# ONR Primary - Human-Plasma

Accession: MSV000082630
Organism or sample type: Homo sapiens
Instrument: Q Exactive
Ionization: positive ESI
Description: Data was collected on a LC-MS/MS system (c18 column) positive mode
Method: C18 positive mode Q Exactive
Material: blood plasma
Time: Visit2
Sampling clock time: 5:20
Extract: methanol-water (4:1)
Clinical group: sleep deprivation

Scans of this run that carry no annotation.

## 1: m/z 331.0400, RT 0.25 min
56.965 37
75.087 4
80.948 93
82.945 70
96.922 100
98.919 29
125.107 8
140.068 15
142.018 4
164.024 6
199.075 22
211.996 63
214.056 8
216.017 5
217.085 8
219.064 5
225.054 47
243.066 57
251.034 8
261.076 7
269.044 29
287.054 61
305.065 22

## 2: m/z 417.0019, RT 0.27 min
80.948 8
82.945 4
96.922 50
112.896 15
114.893 9
180.904 4
191.040 6
199.990 31
222.868 5
232.897 4
255.033 10
269.049 5
323.020 7
337.035 7
359.043 8
381.026 100

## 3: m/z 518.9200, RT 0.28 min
80.948 29
82.945 8
96.922 13
112.896 6
206.894 6
403.007 100
404.013 5
460.964 33

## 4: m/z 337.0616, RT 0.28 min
62.982 4
72.081 2
80.948 5
82.945 1
132.003 17
134.019 1
138.052 8
146.019 5
160.034 4
162.050 2
164.029 4
174.014 1
175.045 10
178.008 7
182.042 1
189.061 2
203.076 15
204.024 31
205.027 1
217.056 7
221.053 2
221.087 6
233.051 7
235.066 2
247.067 7
261.046 3
265.063 2
279.056 18
293.071 1
337.061 100

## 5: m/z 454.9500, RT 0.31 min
80.948 44
96.922 9
396.991 100
397.993 9
418.981 21
454.948 7

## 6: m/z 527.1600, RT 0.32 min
102.849 6
199.991 30
336.850 6
347.096 8
365.108 14
381.024 94
527.157 100

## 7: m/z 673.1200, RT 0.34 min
199.991 10
204.025 12
279.057 8
315.079 63
337.061 100
381.025 35

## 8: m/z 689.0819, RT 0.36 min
315.042 3
315.079 100
316.082 4
353.035 12
396.991 11

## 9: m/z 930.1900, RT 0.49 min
116.063 4
132.065 28
160.060 90
293.098 100
453.822 5
456.918 5
585.689 5

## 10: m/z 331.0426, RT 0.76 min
56.965 35
72.960 6
125.107 6
128.002 4
142.017 5
144.033 5
162.008 3
164.022 11
172.027 6
182.034 3
183.045 3
197.059 3
199.075 21
200.023 6
201.054 5
217.086 14
218.033 3
225.055 68
231.064 11
243.065 60
244.070 3
245.044 4
261.075 15
269.045 34
287.055 100
305.066 25
331.047 50

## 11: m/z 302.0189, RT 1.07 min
58.066 4
70.062 3
70.065 24
71.930 5
72.937 10
90.948 9
97.076 5
99.091 5
99.948 5
112.099 100
114.935 6
116.951 4
130.967 3
132.946 4
156.089 4
157.006 5
302.019 13

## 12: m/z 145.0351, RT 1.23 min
84.960 18
97.008 10
102.970 4
118.065 19
122.019 100

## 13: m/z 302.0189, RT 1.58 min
62.927 3
65.976 3
67.888 4
70.065 23
71.930 6
72.937 9
84.959 4
90.948 12
97.041 3
97.076 4
99.092 4
99.949 4
112.099 100
116.951 6
130.966 4
157.006 7
229.998 8
243.008 4
302.020 6

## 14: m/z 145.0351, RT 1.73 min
84.960 18
97.008 11
102.970 5
122.019 100

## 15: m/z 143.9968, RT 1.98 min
84.960 100
97.008 15
102.970 23
120.024 36
120.981 12
122.019 64

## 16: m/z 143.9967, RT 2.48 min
78.997 7
84.960 100
97.008 23
102.970 23
120.024 62
120.981 15
122.019 82

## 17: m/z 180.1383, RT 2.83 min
56.965 100
72.937 3
97.991 28
113.963 4
116.002 31
116.972 24
123.067 4
131.974 3
134.012 24
139.988 4
156.969 4
165.070 3
180.138 87

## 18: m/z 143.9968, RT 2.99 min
84.960 100
97.008 23
102.970 24
120.024 60
120.981 14
121.966 5
122.019 97

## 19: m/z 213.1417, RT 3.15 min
84.959 7
88.076 13
90.903 9
97.067 5
129.048 10
131.930 21
145.043 20
149.940 100
150.048 5
173.001 7
177.090 7
213.142 66

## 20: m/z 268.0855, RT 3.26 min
58.892 6
72.100 7
182.853 8
227.022 15
227.060 41
245.070 100
263.080 42

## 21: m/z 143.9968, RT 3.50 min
84.960 89
97.008 26
102.970 24
120.023 60
120.981 11
122.019 100

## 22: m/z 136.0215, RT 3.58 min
61.948 2
93.070 3
107.085 9
121.088 4
136.021 100

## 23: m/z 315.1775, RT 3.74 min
53.899 3
77.993 3
87.055 3
88.949 4
219.224 4
255.112 5
315.178 100

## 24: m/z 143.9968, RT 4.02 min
60.958 4
79.018 8
84.960 70
88.023 6
88.076 4
97.008 22
102.970 18
120.023 42
120.981 8
121.966 6
122.019 100

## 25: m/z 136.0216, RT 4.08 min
67.055 3
79.054 3
81.070 3
89.962 2
91.054 3
93.070 4
107.039 2
107.085 2
121.956 2
136.021 100

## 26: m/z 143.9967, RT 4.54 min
60.958 7
62.929 5
79.018 23
84.960 61
88.023 22
97.008 23
102.970 16
120.024 37
120.981 11
121.966 22
122.019 100

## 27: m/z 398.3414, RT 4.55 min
82.004 2
174.027 3
280.789 3
366.967 3
376.356 3
398.341 100

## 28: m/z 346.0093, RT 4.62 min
70.065 26
71.930 4
72.937 5
80.948 4
90.948 14
97.076 4
99.092 5
99.949 3
107.950 3
112.099 100
113.102 4
114.935 11
116.951 5
117.958 5
130.966 6
132.946 5
161.986 4
174.009 5
229.998 4
243.007 6
302.018 36

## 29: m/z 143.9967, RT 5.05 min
56.965 3
60.958 8
62.929 16
79.018 28
84.960 61
88.023 23
97.007 22
102.970 16
103.956 10
120.024 28
120.965 6
120.981 8
121.966 82
122.019 100

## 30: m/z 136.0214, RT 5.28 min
70.942 3
76.928 2
79.054 3
81.070 3
93.070 3
94.899 3
95.086 2
107.086 3
121.088 4
136.021 100

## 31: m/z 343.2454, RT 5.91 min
67.016 6
70.065 6
70.072 5
101.901 6
112.099 52
129.955 6
162.038 6
275.007 6
302.020 14
343.245 100

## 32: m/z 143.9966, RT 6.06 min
56.965 11
60.958 13
62.929 17
70.013 10
79.018 78
84.960 65
88.023 63
97.008 14
102.970 24
103.955 6
120.023 21
120.965 13
120.981 11
121.966 100
122.019 94

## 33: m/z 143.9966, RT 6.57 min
56.965 16
60.958 8
62.929 17
70.013 5
79.018 96
84.960 36
88.023 79
97.008 4
102.970 12
103.956 9
120.024 12
120.965 12
121.966 100
122.019 38

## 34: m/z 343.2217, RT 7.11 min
70.065 10
112.099 57
117.884 5
179.811 5
181.800 6
198.159 7
243.005 8
258.844 5
263.225 6
267.075 6
267.152 5
267.180 7
300.025 9
302.019 22
343.222 100

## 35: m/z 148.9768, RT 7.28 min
70.939 13
93.070 77
107.086 38
121.028 100

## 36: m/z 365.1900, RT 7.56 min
72.938 3
264.988 4
279.103 16
281.120 27
283.135 5
299.131 28
301.146 100
302.149 4
319.156 96
320.160 4
324.162 5
337.166 7
352.736 4

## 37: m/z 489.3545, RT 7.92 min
54.001 2
57.070 4
79.102 3
211.852 3
235.015 3
376.175 13
489.355 100

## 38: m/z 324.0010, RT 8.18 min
105.042 5
138.833 5
158.959 9
181.951 10
182.996 7
195.967 5
196.998 23
198.953 28
212.969 10
238.001 4
239.009 10
251.981 5
264.988 100
281.989 10
282.997 7
324.001 22

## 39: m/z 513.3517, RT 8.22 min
56.088 3
77.969 6
211.069 4
233.968 3
234.122 3
267.134 5
268.140 4
269.149 4
390.446 3
495.341 3
513.352 100

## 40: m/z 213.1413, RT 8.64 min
88.076 8
90.903 10
129.048 3
131.930 36
145.042 6
148.943 6
149.940 100
167.951 7
172.956 3
195.130 6
213.142 19
